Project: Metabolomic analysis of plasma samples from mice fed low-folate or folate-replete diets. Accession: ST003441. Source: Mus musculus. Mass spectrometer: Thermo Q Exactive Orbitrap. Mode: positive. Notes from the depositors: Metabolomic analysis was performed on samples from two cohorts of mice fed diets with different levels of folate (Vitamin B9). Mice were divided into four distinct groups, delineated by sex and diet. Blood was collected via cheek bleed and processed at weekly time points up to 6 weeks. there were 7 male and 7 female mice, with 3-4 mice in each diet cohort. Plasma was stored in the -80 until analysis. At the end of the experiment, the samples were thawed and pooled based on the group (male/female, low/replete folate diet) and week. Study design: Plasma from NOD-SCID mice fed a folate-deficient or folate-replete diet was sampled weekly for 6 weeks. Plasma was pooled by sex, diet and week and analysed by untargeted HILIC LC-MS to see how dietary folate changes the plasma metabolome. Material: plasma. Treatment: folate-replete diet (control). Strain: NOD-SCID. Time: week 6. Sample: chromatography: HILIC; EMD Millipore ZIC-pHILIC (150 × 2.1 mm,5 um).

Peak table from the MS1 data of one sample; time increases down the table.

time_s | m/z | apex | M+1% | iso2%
96 | 554.175 | 2.5e5 | - | -
96 | 860.539 | 1.8e5 | - | -
97 | 768.551 | 7.9e5 | - | -
97 | 860.611 | 6.2e5 | 47 | -
97 | 858.597 | 6.0e5 | - | -
97 | 223.064 | 6.0e5 | - | -
97 | 740.521 | 5.6e5 | 36 | -
97 | 92.508 | 5.4e5 | - | -
97 | 795.607 | 5.3e5 | - | -
97 | 758.013 | 4.4e5 | - | -
97 | 86.727 | 3.8e5 | - | -
97 | 431.384 | 2.9e5 | - | -
97 | 92.284 | 1.9e5 | - | -
97 | 84.172 | 1.8e5 | - | -
97 | 92.955 | 1.7e5 | - | -
98 | 89.842 | 9.8e5 | - | -
98 | 792.587 | 9.8e5 | 55 | -
98 | 798.597 | 9.6e5 | 39 | -
98 | 818.604 | 7.7e5 | - | -
98 | 89.728 | 6.8e5 | - | -
98 | 828.551 | 6.3e5 | - | -
98 | 792.551 | 5.9e5 | - | -
98 | 89.953 | 5.8e5 | - | -
98 | 189.641 | 4.3e5 | - | -
98 | 90.290 | 4.0e5 | - | -
98 | 736.574 | 3.6e5 | - | -
98 | 778.535 | 3.5e5 | - | -
98 | 92.620 | 3.3e5 | - | -
98 | 790.538 | 2.4e5 | - | -
98 | 195.641 | 2.1e5 | - | -
98 | 85.842 | 2.0e5 | - | -
99 | 766.572 | 1.0e6 | - | -
99 | 87.397 | 8.3e5 | - | -
99 | 746.567 | 7.4e5 | 57 | -
99 | 92.844 | 7.1e5 | - | -
99 | 790.573 | 7.0e5 | 49 | -
99 | 491.374 | 6.4e5 | 66 | -
99 | 689.557 | 5.3e5 | - | -
99 | 371.101 | 4.5e5 | - | -
99 | 729.589 | 4.4e5 | - | -
99 | 87.622 | 4.1e5 | - | -
99 | 824.613 | 4.0e5 | - | -
99 | 84.060 | 3.9e5 | - | -
99 | 338.341 | 3.8e5 | - | -
99 | 90.176 | 3.6e5 | - | -
99 | 754.569 | 1.8e5 | - | -
100 | 312.326 | 9.2e5 | - | -
100 | 705.580 | 6.9e5 | - | -
100 | 856.580 | 5.9e5 | - | -
100 | 811.664 | 5.7e5 | - | -
100 | 769.554 | 5.5e5 | - | -
100 | 198.185 | 5.1e5 | - | -
100 | 399.250 | 4.8e5 | - | -
100 | 822.595 | 3.8e5 | - | -
100 | 796.617 | 3.6e5 | - | -
100 | 748.526 | 3.2e5 | - | -
100 | 575.466 | 2.6e5 | - | -
100 | 189.892 | 2.5e5 | - | -
100 | 90.401 | 2.1e5 | - | -
101 | 733.556 | 1.0e6 | - | -
101 | 744.588 | 4.7e5 | - | -
101 | 794.567 | 4.5e5 | - | -
101 | 299.258 | 4.1e5 | - | -
101 | 754.536 | 4.1e5 | - | -
101 | 805.620 | 3.5e5 | - | -
101 | 297.082 | 3.4e5 | - | -
101 | 92.731 | 3.1e5 | - | -
102 | 838.625 | 8.7e5 | - | -
102 | 327.008 | 8.2e5 | - | -
102 | 742.573 | 6.0e5 | - | -
102 | 814.685 | 5.6e5 | - | -
102 | 731.605 | 5.5e5 | - | -
102 | 90.064 | 5.2e5 | - | -
102 | 226.180 | 3.1e5 | - | -
102 | 462.354 | 3.0e5 | - | -
104 | 84.620 | 7.7e5 | - | -
104 | 421.317 | 7.3e5 | - | -
104 | 369.351 | 7.1e5 | - | -
104 | 321.242 | 6.9e5 | - | -
104 | 126.102 | 5.7e5 | - | -
104 | 287.237 | 5.7e5 | - | -
104 | 767.575 | 5.7e5 | - | -
104 | 746.603 | 5.1e5 | 64 | -
104 | 387.193 | 4.6e5 | - | -
104 | 716.433 | 4.4e5 | - | -
104 | 559.519 | 4.1e5 | - | -
104 | 591.583 | 4.0e5 | - | -
104 | 84.731 | 2.6e5 | - | -
104 | 281.247 | 2.3e5 | - | -
105 | 552.403 | 9.7e5 | - | -
105 | 284.294 | 8.5e5 | - | -
105 | 245.226 | 8.5e5 | - | -
105 | 774.594 | 8.0e5 | 39 | -
105 | 392.254 | 7.8e5 | - | -
105 | 758.510 | 7.8e5 | - | -
105 | 745.557 | 7.3e5 | - | -
105 | 305.247 | 6.3e5 | - | -
105 | 279.231 | 6.2e5 | - | -
105 | 702.561 | 5.9e5 | - | -
105 | 247.242 | 5.9e5 | - | -
105 | 820.619 | 5.4e5 | - | -
105 | 537.536 | 5.4e5 | - | -
105 | 252.232 | 4.8e5 | - | -
105 | 590.321 | 4.5e5 | - | -
105 | 694.922 | 4.3e5 | - | -
105 | 690.561 | 4.2e5 | - | -
105 | 331.002 | 4.0e5 | - | -
105 | 345.185 | 3.9e5 | - | -
105 | 84.618 | 3.8e5 | - | -
105 | 92.508 | 3.6e5 | - | -
105 | 98.984 | 3.5e5 | - | -
105 | 261.221 | 3.0e5 | - | -
105 | 313.329 | 2.8e5 | - | -
105 | 184.170 | 2.7e5 | - | -
106 | 329.005 | 9.8e5 | - | -
106 | 303.232 | 7.4e5 | - | -
106 | 296.258 | 6.1e5 | - | -
106 | 117.070 | 6.0e5 | - | -
106 | 415.211 | 5.6e5 | - | -
106 | 512.986 | 4.6e5 | - | -
106 | 298.274 | 4.0e5 | - | -
106 | 428.373 | 3.8e5 | - | -
106 | 295.226 | 3.7e5 | - | -
106 | 251.000 | 3.6e5 | - | -
106 | 672.409 | 3.6e5 | - | -
106 | 207.174 | 3.5e5 | - | -
106 | 277.200 | 3.5e5 | - | -
106 | 78.174 | 2.8e5 | - | -
107 | 280.271 | 3.9e5 | - | -
107 | 179.143 | 3.6e5 | - | -
107 | 249.185 | 3.5e5 | - | -
108 | 453.368 | 8.9e5 | 37 | -
108 | 566.322 | 8.5e5 | - | -
108 | 508.376 | 5.0e5 | - | -
108 | 650.396 | 4.9e5 | - | -
108 | 223.169 | 4.4e5 | - | -
108 | 118.065 | 4.4e5 | - | -
108 | 319.226 | 3.3e5 | - | -
109 | 171.138 | 9.7e5 | - | -
109 | 520.651 | 6.5e5 | - | -
109 | 299.139 | 6.0e5 | - | -
109 | 672.910 | 5.4e5 | - | -
109 | 175.148 | 3.9e5 | - | -
109 | 732.607 | 2.6e5 | - | -
110 | 87.287 | 5.2e5 | - | -
110 | 598.431 | 5.2e5 | - | -
110 | 104.107 | 5.2e5 | - | -
110 | 221.153 | 4.7e5 | - | -
110 | 100.076 | 4.4e5 | - | -
110 | 156.138 | 4.3e5 | - | -
110 | 131.107 | 4.1e5 | - | -
110 | 580.432 | 3.7e5 | - | -
110 | 887.563 | 3.2e5 | - | -
110 | 524.686 | 3.1e5 | - | -
112 | 813.681 | 9.6e5 | - | -
112 | 173.154 | 8.0e5 | - | -
112 | 309.227 | 7.8e5 | - | -
112 | 163.075 | 7.2e5 | - | -
112 | 496.043 | 6.1e5 | - | -
112 | 104.105 | 5.4e5 | - | -
112 | 311.179 | 5.1e5 | - | -
112 | 130.084 | 5.1e5 | - | -
112 | 166.063 | 4.8e5 | - | -
112 | 401.345 | 3.8e5 | - | -
112 | 507.363 | 3.2e5 | - | -
113 | 253.143 | 9.1e5 | - | -
113 | 424.342 | 8.9e5 | - | -
113 | 572.371 | 8.7e5 | - | -
113 | 265.180 | 6.7e5 | - | -
113 | 219.195 | 4.4e5 | - | -
113 | 193.122 | 4.1e5 | - | -
113 | 135.117 | 3.0e5 | - | -
114 | 992.674 | 6.2e5 | - | -
114 | 520.018 | 4.4e5 | - | -
115 | 571.359 | 9.5e5 | - | -
115 | 520.373 | 9.3e5 | - | -
115 | 398.326 | 8.3e5 | - | -
115 | 272.222 | 7.7e5 | - | -
115 | 184.070 | 7.7e5 | - | -
115 | 197.154 | 5.8e5 | - | -
115 | 497.381 | 5.6e5 | - | -
115 | 71.072 | 4.8e5 | - | -
116 | 254.076 | 1.0e6 | - | -
116 | 129.069 | 9.3e5 | - | -
116 | 317.062 | 7.7e5 | - | -
116 | 536.371 | 6.0e5 | - | -
116 | 464.282 | 5.7e5 | - | -
116 | 124.083 | 5.3e5 | - | -
116 | 163.133 | 5.0e5 | - | -
117 | 251.185 | 9.6e5 | - | -
117 | 478.329 | 7.9e5 | - | -
117 | 251.121 | 7.8e5 | - | -
117 | 500.304 | 6.0e5 | - | -
117 | 496.630 | 5.9e5 | - | -
117 | 433.330 | 4.3e5 | - | -
119 | 506.361 | 7.6e5 | - | -
119 | 130.077 | 4.2e5 | - | -
120 | 483.327 | 7.4e5 | - | -
120 | 90.066 | 7.0e5 | - | -
120 | 190.050 | 6.0e5 | - | -
